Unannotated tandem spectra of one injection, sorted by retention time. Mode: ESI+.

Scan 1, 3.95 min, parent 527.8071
166.095/100;177.114/68;212.923/94;277.039/78;297.153/89;320.179/83;332.175/69;380.145/71;385.162/69;411.096/74;433.469/85;439.213/76;459.670/94;460.161/72

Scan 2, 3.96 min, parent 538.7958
217.119/16;225.128/13;229.158/13;261.986/17;290.132/14;339.108/14;353.208/15;357.076/16;386.469/13;389.154/13;415.184/15;450.846/14;536.288/16;538.793/100

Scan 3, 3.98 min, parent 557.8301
188.101/76;199.136/71;309.195/65;321.967/69;369.192/66;390.903/82;427.963/63;436.152/82;481.256/97;483.248/65;490.891/65;526.334/67;535.310/100;555.231/79

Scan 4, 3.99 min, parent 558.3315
221.147/76;238.053/90;289.156/84;293.124/77;309.192/76;335.172/79;368.077/95;371.016/92;378.980/89;387.814/82;391.193/85;433.349/84;498.488/100;513.098/91

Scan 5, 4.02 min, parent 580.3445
222.139/50;305.165/58;309.194/65;373.013/48;435.222/71;440.904/41;447.384/41;454.555/57;508.266/45;523.266/50;526.288/47;527.289/50;536.899/49;569.319/100

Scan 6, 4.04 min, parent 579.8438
191.771/71;221.141/100;268.163/52;339.073/62;391.200/57;408.090/60;440.812/63;452.000/64;455.200/68;481.254/54;483.310/59;516.795/55;565.224/62;569.326/53

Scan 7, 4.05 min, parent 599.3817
204.102/37;221.138/100;230.878/49;247.124/38;265.166/46;270.853/41;278.100/36;331.131/36;417.231/50;477.574/46;481.257/38;551.293/41;579.559/39;597.380/41

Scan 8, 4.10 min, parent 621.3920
166.092/33;177.117/44;221.140/100;223.149/26;275.093/24;277.182/30;301.132/25;365.951/30;375.190/25;426.835/30;438.023/25;482.912/27;500.912/27;614.385/24

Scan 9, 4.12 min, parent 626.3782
177.113/86;178.112/68;201.110/54;280.011/66;301.053/54;336.169/53;341.216/61;363.928/61;429.950/56;450.885/59;496.168/75;535.155/53;623.324/60;623.841/100

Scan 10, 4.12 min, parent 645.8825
177.112/80;186.114/37;199.128/51;210.116/100;221.133/47;232.126/29;282.154/29;309.197/39;311.096/32;353.218/38;398.327/33;497.269/36;518.087/31;639.359/29

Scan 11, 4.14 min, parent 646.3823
166.095/100;221.140/50;422.194/67;425.892/55;467.027/68;469.952/53;523.276/86;525.927/55;534.850/52;541.205/70;591.065/58;609.096/57;623.208/74;631.224/55

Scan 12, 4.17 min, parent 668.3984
177.112/60;310.189/73;454.141/61;462.546/60;467.287/66;473.322/65;502.845/100;542.072/62;551.291/68;591.348/56;592.252/71;603.017/58;633.083/64;633.129/75

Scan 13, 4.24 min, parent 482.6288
261.141/36;276.136/43;288.145/41;292.050/36;307.153/34;321.123/37;330.965/56;339.221/57;344.167/42;385.327/39;391.182/34;393.215/100;424.742/42;467.239/50

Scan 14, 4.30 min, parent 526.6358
182.064/53;195.084/56;234.073/50;262.118/49;347.045/46;356.986/60;370.168/46;374.955/68;384.107/54;426.221/46;452.800/55;469.246/45;508.316/53;511.271/100

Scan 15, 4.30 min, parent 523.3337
177.110/64;199.117/50;221.137/53;224.049/65;303.165/66;314.149/68;327.200/70;331.172/80;393.217/61;395.477/100;415.091/57;433.485/84;491.252/61;512.256/67

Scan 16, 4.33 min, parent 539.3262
177.112/67;190.093/64;221.139/70;239.149/59;245.152/51;289.093/50;305.158/100;349.185/67;359.130/53;379.937/50;420.241/61;442.975/53;507.278/50;521.085/50

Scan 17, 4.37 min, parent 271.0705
167.056/15;168.065/20;169.081/21;182.047/18;183.053/13;195.052/56;198.076/14;214.070/18;216.943/19;225.063/87;230.073/14;243.077/100;244.084/31;257.138/18

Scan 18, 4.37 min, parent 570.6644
174.075/69;210.114/53;221.139/100;239.152/66;287.143/73;294.982/69;328.204/55;375.199/52;435.219/86;490.185/63;491.312/78;515.776/52;528.288/57;568.231/58

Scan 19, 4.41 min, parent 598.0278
175.083/42;188.101/62;210.117/38;232.136/33;324.217/34;327.212/34;333.215/39;412.992/36;437.234/100;451.838/40;552.308/42;565.547/44;569.305/46;584.663/36

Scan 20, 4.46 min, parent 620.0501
212.916/44;221.140/100;233.106/46;262.119/55;344.918/45;362.010/41;376.153/58;393.983/39;399.118/43;463.251/44;470.016/39;488.507/57;515.068/51;600.338/80

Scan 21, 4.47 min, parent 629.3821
177.111/100;199.126/19;221.138/50;285.056/22;343.192/29;409.472/17;416.263/22;443.099/17;444.153/16;445.932/22;478.303/19;510.200/17;543.126/18;569.996/24

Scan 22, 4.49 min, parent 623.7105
177.108/13;243.133/12;260.982/12;285.109/16;378.115/12;390.077/12;396.103/12;415.250/12;436.220/12;536.347/12;540.011/17;551.676/11;578.659/13;622.025/100

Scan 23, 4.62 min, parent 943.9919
252.035/10;299.145/9;331.931/8;393.144/9;507.586/11;583.651/8;687.493/11;749.249/12;772.058/9;777.784/11;790.067/10;845.961/8;885.054/8;943.980/100

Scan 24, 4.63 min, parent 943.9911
359.133/10;388.892/8;401.073/11;537.237/11;555.546/8;657.977/9;687.471/8;751.462/16;755.389/9;762.810/11;792.097/11;844.389/9;847.234/9;943.996/100

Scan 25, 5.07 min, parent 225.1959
192.010/12;225.197/100

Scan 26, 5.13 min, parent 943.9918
183.147/11;239.032/9;318.204/13;364.176/10;382.234/10;498.490/13;527.877/9;530.774/9;542.074/9;645.845/11;657.473/9;667.343/10;723.410/9;943.990/100

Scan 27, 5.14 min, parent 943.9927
256.055/8;312.962/10;334.313/9;411.140/8;469.727/10;508.509/12;556.338/10;575.495/8;652.211/10;665.304/8;665.891/12;880.003/11;921.993/7;943.990/100

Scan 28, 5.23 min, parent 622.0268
205.086/19;349.025/11;354.701/11;357.989/12;393.164/13;406.983/11;442.466/14;456.002/13;461.944/15;474.215/16;540.013/16;567.225/11;572.061/11;622.026/100

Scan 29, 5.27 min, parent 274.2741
172.088/8;173.090/8;179.084/8;184.900/6;194.163/8;204.102/7;212.874/6;227.888/8;232.259/7;237.063/6;245.899/7;251.111/8;256.265/23;274.270/100

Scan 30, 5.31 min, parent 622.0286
283.066/14;332.833/14;336.996/11;418.900/10;430.529/12;479.004/12;479.982/11;523.076/17;527.038/14;539.994/15;544.785/15;590.315/17;605.372/15;622.028/100

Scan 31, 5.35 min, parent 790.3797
266.118/6;267.124/27;327.159/8;387.181/23;388.181/15;404.203/11;409.162/100;410.169/21;472.936/7;482.174/7;486.469/6;588.754/15;718.402/6;790.368/8

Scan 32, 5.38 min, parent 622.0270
185.043/20;198.113/18;232.934/16;262.124/13;321.155/13;335.026/18;335.848/14;338.972/13;415.982/13;451.937/14;516.999/14;558.022/13;561.182/13;622.026/100

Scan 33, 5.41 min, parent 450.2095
188.141/44;189.202/14;190.147/17;203.021/15;244.909/12;309.062/12;312.968/13;330.166/65;359.247/14;390.191/100;390.385/12;391.187/18;392.209/18;450.208/71

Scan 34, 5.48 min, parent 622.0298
194.032/17;233.103/17;332.918/14;333.124/14;348.894/14;376.770/16;416.852/13;444.826/14;477.992/14;495.107/16;507.062/13;540.005/15;619.392/19;622.027/100

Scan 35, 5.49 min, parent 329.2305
185.094/10;193.062/10;201.007/15;216.092/11;245.178/3;246.111/4;247.082/11;304.208/12;329.232/100

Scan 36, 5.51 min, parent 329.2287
185.083/8;196.041/14;203.083/12;209.055/12;226.144/12;226.917/10;245.025/10;245.111/15;288.852/18;293.031/10;299.046/13;303.188/10;305.128/10;329.228/100

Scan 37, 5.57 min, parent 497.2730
226.949/10;233.107/13;320.293/11;333.109/15;349.212/21;373.150/13;378.894/10;387.209/28;389.215/17;395.487/19;410.892/11;452.257/16;495.273/39;497.272/100

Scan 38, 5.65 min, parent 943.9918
359.147/10;406.982/11;448.142/11;489.937/9;537.253/9;562.769/10;568.030/8;618.885/12;624.981/10;699.681/11;708.735/10;788.166/9;808.308/10;943.991/100

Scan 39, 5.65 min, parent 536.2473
195.038/16;196.091/18;214.162/41;215.201/17;225.147/20;232.174/21;253.047/14;296.157/15;356.195/33;357.196/14;416.202/87;476.226/100;490.194/14;536.241/72

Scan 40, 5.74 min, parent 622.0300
199.109/17;200.117/28;259.135/15;305.179/20;395.026/15;427.348/17;440.080/20;440.261/17;481.828/17;514.998/16;518.962/20;525.134/16;537.802/16;622.025/100

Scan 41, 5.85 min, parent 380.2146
173.092/15;189.051/19;215.021/13;216.059/100;237.111/10;242.966/11;247.144/13;272.074/16;280.996/12;298.135/79;299.137/30;339.213/11;362.235/12;380.215/91

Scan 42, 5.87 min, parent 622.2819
240.170/54;242.181/11;283.102/10;323.006/15;382.193/11;442.215/24;471.104/10;502.242/31;504.243/18;513.321/10;562.262/100;562.326/12;563.270/32;622.287/77

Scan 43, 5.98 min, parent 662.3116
168.106/17;202.155/14;241.161/14;280.201/14;303.061/17;324.982/18;384.333/14;523.016/15;542.276/37;543.279/17;544.969/14;602.289/100;610.464/16;620.180/14

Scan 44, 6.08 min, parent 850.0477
349.976/6;352.179/5;359.680/6;381.141/6;420.255/7;433.085/5;445.298/6;650.247/5;675.985/6;676.097/7;712.911/7;807.999/100;809.006/19;810.001/12

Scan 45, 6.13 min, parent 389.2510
212.926/8;214.866/10;220.114/10;224.140/11;233.010/11;266.260/9;269.102/8;287.134/7;315.125/7;316.127/6;329.100/12;364.127/14;387.299/13;389.248/100

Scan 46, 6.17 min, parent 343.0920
173.989/8;176.974/7;200.040/6;228.032/8;233.023/13;261.014/100;261.065/8;262.015/21;263.009/7;284.293/7;301.095/7;307.944/6;317.139/7;323.234/9

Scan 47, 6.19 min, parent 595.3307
289.094/6;317.146/32;318.150/9;335.151/100;336.154/27;337.102/6;346.142/6;353.162/87;354.166/23;427.069/6;447.098/7;483.199/10;539.260/8;595.329/7

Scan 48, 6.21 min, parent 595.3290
191.108/17;213.151/16;217.120/19;287.138/19;315.189/16;317.139/65;321.237/18;335.156/81;336.159/46;353.162/100;354.166/24;385.012/19;438.936/20;458.216/21

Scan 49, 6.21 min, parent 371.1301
256.059/7;265.147/9;275.100/7;304.128/8;308.291/7;317.080/9;317.145/43;318.051/8;320.132/10;335.155/34;351.150/7;353.162/100;354.158/12;359.168/8

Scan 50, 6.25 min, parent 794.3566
260.168/6;292.207/15;412.012/6;415.139/5;516.092/5;533.146/5;538.147/5;559.152/5;614.311/5;675.315/4;728.884/5;734.332/41;735.349/19;794.357/100

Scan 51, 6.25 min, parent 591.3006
260.118/9;280.148/8;297.113/19;325.208/8;331.150/11;333.189/11;351.148/37;369.163/12;511.061/8;555.274/14;556.285/18;573.288/43;574.313/19;591.303/100

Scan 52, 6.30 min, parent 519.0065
184.072/100;311.959/15;313.176/23;321.153/28;322.172/20;330.987/24;337.279/50;377.463/17;397.190/17;403.069/19;424.467/44;451.500/29;455.206/16;473.200/20

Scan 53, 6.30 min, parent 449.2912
199.121/20;203.146/10;225.097/15;242.126/22;268.108/48;269.109/10;285.137/10;324.206/73;325.211/28;350.186/90;351.190/18;353.248/100;367.212/13;446.325/9

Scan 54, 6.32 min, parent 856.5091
359.253/2;483.247/72;483.315/3;484.253/17;485.257/2;539.316/4;539.818/4;542.322/100;543.327/21;544.326/7

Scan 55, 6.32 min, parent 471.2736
187.107/15;191.180/9;228.173/10;244.126/11;248.106/11;338.083/17;345.162/10;346.199/10;367.213/10;372.161/36;373.173/20;404.161/14;469.255/13;471.276/100

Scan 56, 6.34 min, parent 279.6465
184.084/46;192.955/74;193.120/39;197.128/31;200.204/32;221.088/27;224.101/49;225.114/56;228.979/44;232.046/72;240.109/39;246.989/100;254.994/35;272.177/31

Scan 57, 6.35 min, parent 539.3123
177.091/9;223.144/8;229.052/6;246.139/7;304.072/6;327.077/6;337.276/14;340.865/6;386.984/6;473.192/20;483.249/100;483.399/8;484.252/10;520.341/8

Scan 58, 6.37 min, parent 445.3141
223.052/5;229.192/4;251.198/4;280.203/5;289.769/4;308.213/6;336.800/6;368.321/7;386.231/4;390.211/4;411.189/4;416.234/6;443.296/6;445.313/100

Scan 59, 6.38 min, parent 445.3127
170.016/10;228.126/11;244.928/8;255.174/11;280.005/8;283.206/9;336.942/13;340.158/7;383.109/7;386.242/6;408.326/7;413.357/11;443.302/8;445.314/100

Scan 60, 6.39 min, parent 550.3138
232.168/9;245.222/8;329.098/11;337.272/100;338.277/40;343.034/11;345.198/8;363.272/8;366.963/8;369.239/13;389.163/9;440.086/10;516.771/8;533.255/8

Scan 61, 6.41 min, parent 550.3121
196.953/10;198.953/10;221.130/11;265.120/11;302.958/15;321.924/11;333.183/10;337.099/12;337.272/100;338.276/8;377.000/10;408.317/9;455.168/8;545.961/12

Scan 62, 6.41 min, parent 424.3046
179.991/4;197.083/4;221.084/5;239.137/8;259.050/5;269.010/5;274.061/5;297.786/5;298.175/7;350.223/6;379.299/4;405.255/5;406.304/6;424.306/100

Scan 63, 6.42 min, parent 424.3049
177.111/6;227.100/7;230.996/8;251.967/6;267.883/11;311.118/9;317.085/7;323.189/8;343.187/7;373.166/9;394.187/9;406.294/6;408.321/6;424.307/100

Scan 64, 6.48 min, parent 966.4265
238.118/7;242.146/11;252.839/7;360.172/7;362.239/7;370.204/6;405.268/7;468.174/6;498.267/7;853.527/7;906.409/23;906.496/7;907.408/13;966.433/100

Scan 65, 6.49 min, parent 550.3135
233.228/12;235.168/8;254.205/9;267.199/8;337.274/100;338.283/27;339.274/12;340.271/9;350.917/8;378.300/16;431.190/9;490.245/8;509.244/10;532.260/8

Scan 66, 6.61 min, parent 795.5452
233.170/2;265.980/2;403.081/3;412.741/2;457.230/2;497.284/3;498.295/3;506.290/2;539.138/2;570.651/2;617.034/2;636.409/2;791.335/2;795.542/100

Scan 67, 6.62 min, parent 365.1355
179.038/35;202.101/32;228.982/26;238.088/25;240.231/28;256.038/22;311.132/85;312.137/36;318.141/22;327.114/21;329.138/100;333.151/26;347.147/84;348.168/23

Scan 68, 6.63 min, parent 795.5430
245.069/2;309.003/2;365.143/2;389.278/2;432.963/3;503.108/2;503.215/2;523.239/4;531.099/2;677.292/2;678.619/2;696.173/2;774.362/2;795.540/100

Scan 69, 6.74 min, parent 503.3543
220.972/9;224.083/15;227.915/11;245.104/10;292.202/11;321.128/11;323.179/10;359.190/14;389.114/10;391.135/10;414.219/10;488.399/10;501.240/24;503.357/100

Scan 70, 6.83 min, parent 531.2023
229.145/3;267.087/5;282.855/4;285.102/24;303.109/9;413.148/26;414.155/6;431.156/3;451.331/10;452.328/5;478.209/3;495.226/75;496.227/13;531.201/100

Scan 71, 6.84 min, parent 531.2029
176.991/7;265.155/6;267.092/10;303.109/22;367.170/11;413.147/34;414.162/7;417.161/8;431.156/7;451.333/15;477.213/7;495.226/100;496.225/19;531.204/90

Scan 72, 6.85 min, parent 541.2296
201.128/12;285.096/26;361.102/11;385.182/11;386.981/14;389.200/12;413.155/15;414.150/13;470.223/12;479.261/23;480.261/35;495.226/24;496.223/16;541.230/100

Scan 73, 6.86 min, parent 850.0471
218.101/6;274.934/6;291.228/6;303.234/9;333.082/6;373.081/6;479.260/11;580.711/8;584.972/6;655.956/9;682.983/6;695.001/7;808.001/100;809.009/6

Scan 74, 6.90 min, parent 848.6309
233.174/9;286.049/8;317.239/5;414.750/5;493.499/7;520.196/6;595.723/5;675.985/17;701.103/5;706.077/6;711.351/8;787.343/6;807.999/100;809.000/23

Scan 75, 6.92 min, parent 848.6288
176.136/7;199.144/8;205.121/9;286.187/9;293.093/8;412.862/8;471.115/7;532.619/7;589.516/9;640.961/8;665.167/8;719.282/7;807.996/100;808.999/11

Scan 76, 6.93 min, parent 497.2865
184.074/31;211.109/13;216.144/14;246.103/19;316.263/14;326.218/18;343.152/20;351.264/15;354.208/12;371.143/14;371.223/100;372.226/16;482.381/15;497.288/98

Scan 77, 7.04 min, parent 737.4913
210.114/14;233.086/11;234.210/8;255.229/11;380.238/100;381.240/13;383.176/10;394.230/8;414.104/8;467.308/9;553.994/8;559.362/11;638.271/8;679.435/9

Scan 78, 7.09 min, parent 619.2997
293.272/1;319.224/5;320.235/1;323.182/1;334.117/2;341.229/2;353.212/3;369.032/1;386.952/2;534.318/1;575.295/3;598.331/1;616.390/1;619.299/100

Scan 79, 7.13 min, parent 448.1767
229.166/6;232.044/17;246.012/11;258.082/11;300.016/9;303.191/10;331.162/13;379.179/11;381.299/10;383.226/8;397.319/7;404.188/100;405.196/34;448.180/20

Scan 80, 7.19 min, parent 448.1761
187.110/5;232.041/7;238.045/6;269.187/5;270.196/7;311.236/5;388.166/5;393.197/6;404.184/40;405.192/12;410.368/5;412.205/5;415.132/6;448.177/100

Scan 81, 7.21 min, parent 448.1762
173.134/6;185.132/6;195.135/5;207.116/2;233.046/3;237.161/2;251.162/3;305.972/2;318.079/3;327.226/5;404.185/100;405.193/16;406.192/9;448.177/83

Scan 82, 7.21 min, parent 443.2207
184.044/29;202.010/12;210.058/62;228.065/41;254.172/12;256.063/13;272.058/35;283.172/12;319.150/12;357.179/15;382.203/100;383.204/18;411.225/12;441.255/12

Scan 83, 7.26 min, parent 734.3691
306.173/8;404.185/41;405.187/10;448.176/100;449.179/25;450.180/8

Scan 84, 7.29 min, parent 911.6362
206.054/7;292.214/8;330.919/7;339.962/7;402.165/8;448.180/13;449.175/15;464.887/7;467.311/100;468.319/14;469.344/9;629.351/17;733.530/7;911.632/13

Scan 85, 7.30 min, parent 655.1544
265.110/5;270.073/4;314.211/4;321.239/6;323.200/7;354.946/100;355.210/4;355.949/24;356.945/18;372.961/5;433.301/4;437.204/4;623.853/6;652.360/4

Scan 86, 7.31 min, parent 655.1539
239.238/11;301.171/10;317.165/11;323.114/14;323.199/11;325.210/32;327.223/14;354.947/100;355.951/31;356.944/15;468.322/10;495.819/11;551.291/13;588.855/11

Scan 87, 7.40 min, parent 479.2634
189.055/83;205.030/20;206.037/36;301.158/22;304.080/20;310.119/24;317.156/55;318.159/25;320.167/20;350.154/100;353.206/27;366.129/31;367.131/37;371.212/44

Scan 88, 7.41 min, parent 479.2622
189.054/78;190.052/13;205.030/41;301.171/17;304.082/13;317.155/17;318.160/56;350.152/94;351.154/32;366.129/21;367.138/57;371.215/20;477.318/13;479.265/100

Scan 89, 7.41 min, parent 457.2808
165.033/3;167.047/2;179.052/23;180.062/2;183.045/3;229.156/4;259.141/2;277.162/88;278.163/26;279.152/2;295.172/100;296.174/21;297.168/7;389.683/2

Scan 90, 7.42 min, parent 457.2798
165.036/3;179.055/16;180.055/2;183.046/2;187.109/2;203.145/8;277.161/75;278.165/9;279.159/6;295.172/100;296.180/14;297.164/6;343.217/2

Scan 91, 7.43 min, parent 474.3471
217.127/6;257.225/6;260.036/7;277.160/42;278.165/15;279.168/8;295.171/100;296.178/24;330.969/6;335.139/8;337.175/7;372.164/6;382.307/6;413.234/6

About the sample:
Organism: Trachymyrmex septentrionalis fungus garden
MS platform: maXis
Extract: dichloromethane/methanol
Method: C18 reversed phase, ESI, maXis Q-TOF
Material: fungus garden
Data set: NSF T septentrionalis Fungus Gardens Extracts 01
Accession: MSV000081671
